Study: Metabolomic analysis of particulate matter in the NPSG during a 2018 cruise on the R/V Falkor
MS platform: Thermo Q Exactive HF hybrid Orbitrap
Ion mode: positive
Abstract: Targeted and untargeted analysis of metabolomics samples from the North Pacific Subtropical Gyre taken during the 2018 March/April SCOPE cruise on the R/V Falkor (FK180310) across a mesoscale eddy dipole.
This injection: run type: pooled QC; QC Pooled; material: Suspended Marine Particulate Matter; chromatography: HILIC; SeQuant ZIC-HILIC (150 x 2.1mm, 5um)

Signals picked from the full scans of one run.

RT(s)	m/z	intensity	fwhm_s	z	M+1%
598	286.113	2.8e5	15	-	-
602	88.076	3.7e5	224	-	-
604	372.190	4.1e5	12	-	-
604	183.102	3.7e5	469	-	-
605	296.046	2.0e6	217	-	-
605	333.129	5.5e5	13	1	15
605	115.076	3.3e5	514	-	-
605	269.035	2.9e5	145	-	-
605	336.202	2.8e5	218	-	-
605	334.186	2.5e5	237	-	-
607	90.056	3.0e5	15	-	-
609	94.546	3.8e5	53	-	-
613	104.071	6.6e5	76	-	-
615	128.954	6.0e5	4	-	-
615	120.973	4.1e5	65	-	-
615	355.934	3.7e5	132	-	-
615	186.944	2.6e5	49	-	-
630	144.982	2.3e6	685	-	-
632	146.980	1.0e6	685	-	-
632	312.041	6.2e5	106	-	-
636	353.056	3.2e5	26	-	-
645	148.060	1.4e6	13	1	6
645	130.050	3.3e5	15	-	-
650	62.061	4.5e6	219	-	-
653	84.012	3.6e5	218	-	-
670	237.987	2.8e5	213	-	-
673	198.040	2.9e5	88	-	-
674	199.042	4.7e5	215	-	-
674	313.000	4.5e5	215	-	-
674	239.021	3.6e5	214	-	-
692	94.546	3.9e5	74	-	-
693	166.046	9.4e5	219	-	-
701	367.094	1.4e6	115	1	7
701	309.041	5.9e5	172	-	-
706	94.546	3.6e5	21	-	-
708	158.015	3.2e5	215	-	-
762	180.044	2.7e5	221	-	-
763	151.035	3.9e5	191	-	-
769	197.009	5.5e5	215	-	-
781	155.982	3.9e5	215	-	-
787	94.546	3.8e5	78	-	-
788	251.991	3.0e5	49	-	-
789	244.024	7.9e6	41	1	13
789	396.914	4.2e5	36	1	17
790	260.001	1.0e6	44	1	8
790	223.977	3.1e5	49	-	-
793	250.988	1.3e7	50	-	-
793	202.997	7.7e6	44	1	11
793	391.958	3.9e6	23	-	-
793	350.932	3.0e6	24	1	15
793	221.008	2.3e6	41	1	13
793	580.920	2.1e6	19	1	18
793	317.991	1.8e6	28	1	17
793	593.004	1.3e6	14	1	10
793	137.983	1.1e6	31	-	-
793	218.975	1.1e6	44	-	-
793	292.942	1.0e6	30	-	-
793	265.004	9.5e5	47	-	-
793	494.869	8.4e5	24	-	-
793	707.998	8.2e5	15	-	-
793	338.342	7.7e5	341	1	26
793	470.882	5.7e5	28	1	16
793	293.991	4.5e5	24	1	15
793	448.899	4.4e5	18	1	20
793	822.991	4.3e5	11	1	20
793	94.546	4.0e5	12	-	-
793	333.969	4.0e5	26	-	-
793	496.866	3.6e5	26	-	-
793	812.905	3.5e5	15	-	-
793	596.897	3.0e5	21	-	-
793	236.985	2.8e5	37	-	-
793	422.898	2.6e5	34	-	-
793	179.981	2.5e5	36	-	-
794	133.028	1.2e7	22	-	-
794	465.926	6.6e6	21	1	17
794	248.022	4.9e6	16	-	-
794	276.965	4.6e6	32	1	14
794	363.015	2.0e6	15	-	-
794	478.010	1.5e6	15	1	5
794	393.955	1.0e6	23	-	-
794	268.014	8.9e5	51	-	-
794	366.909	8.1e5	23	-	-
794	252.977	6.0e5	22	-	-
794	135.024	5.5e5	22	-	-
794	252.965	4.7e5	23	1	15
794	250.018	4.3e5	16	-	-
794	282.279	3.2e5	428	1	23
794	367.971	2.6e5	20	-	-
795	695.914	1.7e6	17	1	23
795	368.943	8.6e5	21	1	14
795	367.958	5.4e5	21	1	16
795	365.011	2.4e5	14	-	-
796	94.046	3.8e6	801	-	-
796	230.995	1.3e6	19	-	-
796	294.975	8.1e5	24	1	16
796	392.959	6.6e5	23	-	-
796	810.908	6.3e5	15	-	-
796	420.901	6.1e5	35	-	-
796	481.904	5.6e5	21	-	-
796	95.044	5.6e5	788	-	-
796	319.988	3.8e5	27	-	-
796	469.918	2.5e5	17	-	-
797	495.870	2.4e5	27	-	-
804	94.546	3.8e5	73	-	-
806	292.014	2.6e5	48	-	-
807	161.970	2.8e5	42	-	-
808	227.128	3.6e5	66	1	18
816	224.979	8.8e5	33	-	-
816	142.939	4.7e5	5	-	-
816	322.946	2.9e5	44	1	16
817	284.004	3.1e5	52	-	-
817	384.934	3.0e5	45	1	33
827	296.046	1.6e6	381	1	4
827	312.041	4.1e5	205	-	-
854	309.041	3.2e5	86	-	-
867	94.547	3.2e5	16	-	-
868	367.094	5.9e5	58	-	-
880	94.546	3.1e5	24	-	-
896	94.546	3.3e5	13	-	-
905	94.546	3.1e5	18	-	-
925	118.087	1.8e6	697	-	-
925	61.040	8.8e5	685	-	-
925	202.997	7.0e5	4	-	-
925	244.024	6.2e5	4	-	-
925	224.979	4.2e5	5	-	-
925	120.973	3.4e5	4	-	-
925	62.982	3.0e5	4	-	-
925	128.954	2.7e5	4	-	-
951	182.031	5.1e5	399	-	-
955	94.546	3.2e5	196	-	-
958	166.046	1.1e6	249	-	-
1003	180.045	3.1e5	410	-	-
1016	175.119	6.3e5	36	1	8
1037	214.090	2.0e6	58	1	12
1037	72.081	6.7e5	12	-	-
1043	181.031	2.1e6	398	-	-
1043	143.049	7.9e5	422	-	-
1057	225.021	4.6e5	399	-	-
1070	239.022	3.7e5	311	-	-
1071	199.042	4.1e5	393	-	-
1076	84.012	4.1e5	421	-	-
1081	183.029	6.1e5	399	-	-
1084	82.014	2.1e6	422	-	-
1085	158.015	4.2e5	366	-	-
1085	140.004	3.3e5	394	-	-
1085	83.015	3.2e5	410	-	-
1099	155.982	6.4e5	389	-	-
1106	313.000	3.8e5	397	-	-
1108	141.051	5.2e6	427	-	-
1111	82.538	4.5e5	310	-	-
1115	197.009	7.5e5	392	-	-
1132	97.992	3.4e6	410	-	-
1133	139.018	3.3e6	410	-	-
1133	142.052	6.6e5	422	-	-
1140	101.026	3.3e5	404	-	-
1155	118.035	3.3e5	349	-	-
1157	94.546	3.1e5	138	-	-
1206	116.002	3.2e5	328	-	-
1213	151.035	6.0e5	400	-	-
1215	100.025	2.5e6	410	-	-
1221	102.022	4.1e5	409	-	-
1228	122.970	4.1e5	5	-	-
1230	123.007	5.2e5	27	-	-
1230	163.033	4.6e5	24	-	-
1230	87.092	3.5e5	454	-	-
1231	122.007	4.0e6	28	1	3
1231	96.958	8.0e5	13	-	-
1231	244.935	3.7e5	19	-	-
1231	219.989	2.8e5	18	1	22
1232	120.972	4.2e6	36	-	-
1232	137.984	5.9e5	26	-	-
1233	74.097	7.0e5	46	-	-
1233	136.950	5.8e5	28	-	-
1234	122.970	6.3e5	26	-	-
1235	162.929	1.2e6	33	-	-
1235	96.958	7.0e5	16	-	-
1237	94.546	4.1e5	12	-	-
1237	350.899	3.5e5	21	1	29
1237	416.870	2.7e5	24	1	34
1238	284.927	4.4e5	22	-	-
1238	203.956	3.9e5	29	-	-
1238	161.999	3.5e5	28	1	20
1239	186.944	8.7e6	41	1	12
1239	227.937	7.8e5	38	-	-
1239	252.917	6.6e5	39	-	-
1240	121.973	5.6e5	29	-	-
1240	202.922	2.3e6	34	1	2
1240	272.970	4.6e5	37	-	-
1241	226.936	6.2e6	43	-	-
1241	268.893	1.5e6	41	-	-
1241	308.886	1.0e6	41	-	-
1241	242.914	3.0e5	37	-	-
1244	266.929	2.9e5	37	-	-
1245	292.908	6.4e6	45	1	14
1245	374.858	8.2e5	41	-	-
1245	531.817	3.4e5	40	-	-
1245	160.965	3.4e5	36	-	-
1245	72.081	2.6e5	25	-	-
1246	332.901	9.8e5	47	1	18
1246	334.865	3.1e5	27	-	-
1246	214.939	2.6e5	26	-	-
1247	358.880	4.1e6	48	-	-
1247	464.844	2.7e6	54	-	-
1247	398.873	2.3e6	52	-	-
1247	228.934	8.5e5	42	-	-
1248	414.850	4.3e5	51	-	-
1248	440.830	2.9e5	38	-	-
1249	504.837	5.0e5	45	-	-
1249	530.815	1.2e6	34	-	-
1249	294.906	9.0e5	39	-	-
1249	424.852	7.0e5	23	-	-
1249	359.881	6.7e5	45	-	-
1249	372.893	4.6e5	38	-	-
1249	135.102	4.1e5	113	-	-
1249	571.810	3.0e5	33	-	-
1250	360.877	6.9e5	43	-	-
1250	400.870	3.7e5	38	-	-
1250	480.822	2.7e5	54	-	-
1251	465.846	4.4e5	54	-	-
1251	399.874	4.0e5	39	-	-
1251	129.031	3.3e5	5	-	-
1252	94.546	3.8e5	16	-	-
1252	442.863	2.6e5	48	-	-
1253	102.034	3.7e5	261	-	-
1253	129.332	3.2e5	21	-	-
1254	546.794	3.5e5	26	-	-
1258	62.061	1.3e6	26	-	-
1258	94.546	4.0e5	17	-	-
1258	80.050	2.9e5	27	-	-
1259	676.773	6.8e5	46	-	-
1259	97.992	5.2e5	25	-	-
1261	444.855	3.3e5	12	-	-
1262	570.810	1.3e6	39	-	-
1262	532.814	3.0e5	42	-	-
1264	625.798	3.8e5	13	-	-
1265	60.045	2.9e5	63	-	-
1268	120.972	1.7e6	24	-	-
1271	477.842	5.5e5	15	-	-
1272	129.332	4.4e5	10	-	-
1274	677.814	4.0e5	30	1	40
1274	276.914	1.3e6	46	-	-
1274	591.358	4.2e5	15	-	-
1274	550.870	3.9e5	27	-	-
1274	647.781	3.0e5	24	-	-
1274	382.905	2.9e5	41	-	-
1274	719.304	2.5e5	10	-	-
1275	862.813	1.2e6	34	-	-
1275	497.856	6.7e5	25	-	-
1275	655.833	6.1e5	32	-	-
1275	770.314	5.8e5	25	-	-
1275	843.805	4.4e5	26	-	-
1275	812.805	3.9e5	5	-	-
1275	637.795	2.5e5	12	-	-
1276	94.546	4.4e5	7	-	-
1276	509.850	3.7e5	33	-	-
1277	82.538	7.2e5	57	-	-
1279	781.304	4.1e5	22	-	-
1279	298.923	3.8e5	35	-	-
1279	711.757	3.6e5	20	-	-
1279	779.834	3.6e5	26	-	-
1279	615.814	3.3e5	23	-	-
1279	171.099	3.2e5	21	-	-
1280	296.918	1.6e7	47	-	-
1280	526.883	1.1e7	43	1	7
1280	252.928	5.2e6	43	-	-
1280	541.819	1.3e6	27	-	-
1280	623.829	1.3e6	25	-	-
1280	864.784	1.0e6	30	1	31
1280	528.856	8.6e5	26	-	-
1280	759.323	6.6e5	23	2	70
1280	129.332	4.7e5	9	-	-
1280	885.296	4.5e5	12	-	-
1280	748.332	3.8e5	13	-	-
1280	90.977	2.5e5	22	-	-
1281	128.954	3.9e8	52	1	1
1281	234.918	1.0e8	47	1	2
1281	274.910	8.5e7	45	1	2
1281	402.882	1.5e7	42	1	5
1281	424.865	1.2e7	35	1	5
1281	486.839	9.9e6	34	1	5
1281	486.865	9.7e6	39	-	-
1281	208.939	7.0e6	47	-	-
1281	212.936	6.0e6	49	-	-
1281	676.811	3.9e6	34	-	-
1281	592.803	3.1e6	27	-	-
1281	643.839	2.7e6	27	1	15
1281	354.895	2.2e6	43	-	-
1281	853.794	2.0e6	26	1	19
1281	760.793	1.8e6	27	-	-
1281	590.857	1.7e6	27	-	-
1281	705.839	1.7e6	32	1	14
1281	780.802	1.7e6	28	-	-
1281	782.775	1.6e6	32	-	-
1281	559.856	1.4e6	25	-	-
1281	831.813	1.2e6	25	-	-
1281	634.820	1.1e6	26	-	-
1281	698.766	1.1e6	22	-	-
1281	789.822	1.0e6	27	-	-
1281	381.878	1.0e6	35	-	-
1281	749.803	1.0e6	26	-	-
1281	447.850	1.0e6	33	1	47
1281	561.830	8.3e5	24	-	-
1281	550.838	8.1e5	23	-	-
1281	519.839	7.9e5	20	-	-
1281	854.296	7.1e5	19	2	54
1281	802.783	6.8e5	13	-	-
1281	675.341	5.8e5	26	2	71
1281	729.793	5.6e5	19	-	-
1281	801.314	5.5e5	25	2	130
1281	633.349	5.5e5	13	-	-
1281	128.576	5.1e5	19	-	-
1281	611.869	5.1e5	26	-	-
1281	866.760	4.5e5	18	-	-
1281	824.765	4.4e5	13	-	-
1281	697.322	4.0e5	9	2	67
1281	488.869	4.0e5	32	-	-
1281	466.858	3.3e5	16	-	-
1281	699.797	3.3e5	18	-	-
1281	413.861	3.2e5	16	-	-
1281	708.313	3.1e5	13	2	54
1281	689.774	3.1e5	24	-	-
1281	408.869	2.8e5	40	-	-
1281	540.349	2.5e5	16	-	-
1281	464.883	1.0e7	43	1	6
1281	548.865	9.6e6	41	1	7
1281	716.830	8.8e6	33	-	-
1281	738.812	4.0e6	34	1	10
1281	636.795	3.5e6	30	-	-
1281	822.794	3.0e6	31	1	16
1281	685.830	2.8e6	27	1	14
1281	727.821	2.7e6	27	-	-
1281	665.820	1.4e6	24	-	-
1281	663.848	1.4e6	34	1	18
1281	621.857	1.1e6	35	1	11
1281	633.851	9.5e5	27	-	-
1281	319.904	9.2e5	45	-	-
1281	594.802	7.0e5	26	-	-
1281	686.331	6.7e5	23	2	56
1281	398.886	6.5e5	32	-	-
1281	667.794	6.0e5	22	-	-
1281	843.305	6.0e5	18	-	-
1281	320.904	5.3e5	53	-	-
1281	644.340	5.0e5	25	2	79
1281	526.834	4.9e5	31	-	-
1281	602.349	3.4e5	31	2	74
1281	886.764	3.2e5	17	-	-
1281	624.330	2.5e5	17	-	-
1282	674.839	3.2e6	29	1	13
1282	442.901	2.0e6	43	-	-
1282	687.803	6.5e5	27	-	-
1282	571.851	6.5e5	27	-	-
1282	302.905	5.3e5	43	-	-
1282	622.358	2.6e5	35	2	44
1283	358.919	3.9e6	47	-	-
1283	579.865	5.5e5	35	-	-
1283	771.784	5.2e5	22	-	-
1283	678.776	5.0e5	31	-	-
1283	517.865	4.5e5	15	-	-
1283	751.775	3.7e5	27	-	-
1284	380.875	2.6e7	42	-	-
1284	318.900	2.3e7	44	-	-
1284	380.900	1.1e7	44	1	6
1284	800.812	5.8e6	33	-	-
1284	694.848	5.1e6	39	1	11
1284	420.867	3.5e6	34	1	5
1284	698.794	2.8e6	32	-	-
1284	130.958	2.6e6	51	-	-
1284	720.776	1.8e6	31	-	-
1284	747.830	1.4e6	27	-	-
1284	764.739	1.4e6	26	1	9
1284	718.802	9.3e5	21	-	-
1284	169.980	8.8e5	47	-	-
1284	656.802	7.4e5	23	-	-
1284	717.332	6.5e5	27	-	-
1284	404.887	4.5e5	32	-	-
1284	78.956	3.7e5	9	-	-
1284	700.765	3.5e5	25	-	-
1284	762.765	3.3e5	19	-	-
1284	656.834	3.3e5	14	-	-
1284	781.804	3.2e5	11	-	-
1284	750.303	3.2e5	12	-	-
1284	612.869	3.1e5	11	-	-
1284	542.857	2.8e5	8	-	-
1284	877.747	2.7e5	11	-	-
1284	834.285	2.5e5	27	-	-
1285	314.903	5.1e6	43	-	-
1285	610.866	4.9e6	41	-	-
1285	592.829	4.5e6	33	1	9
1285	778.830	2.9e6	35	-	-
1285	884.795	2.8e6	32	1	15
1285	358.893	2.7e6	35	-	-
1285	769.812	2.3e6	27	1	18
1285	811.803	2.2e6	27	-	-
1285	341.885	1.8e6	35	-	-
1285	804.759	1.4e6	32	-	-
1285	707.812	1.2e6	26	-	-
1285	826.739	1.1e6	32	-	-
1285	833.785	9.9e5	22	-	-
1285	742.756	9.8e5	33	-	-
1285	791.793	9.6e5	25	1	23
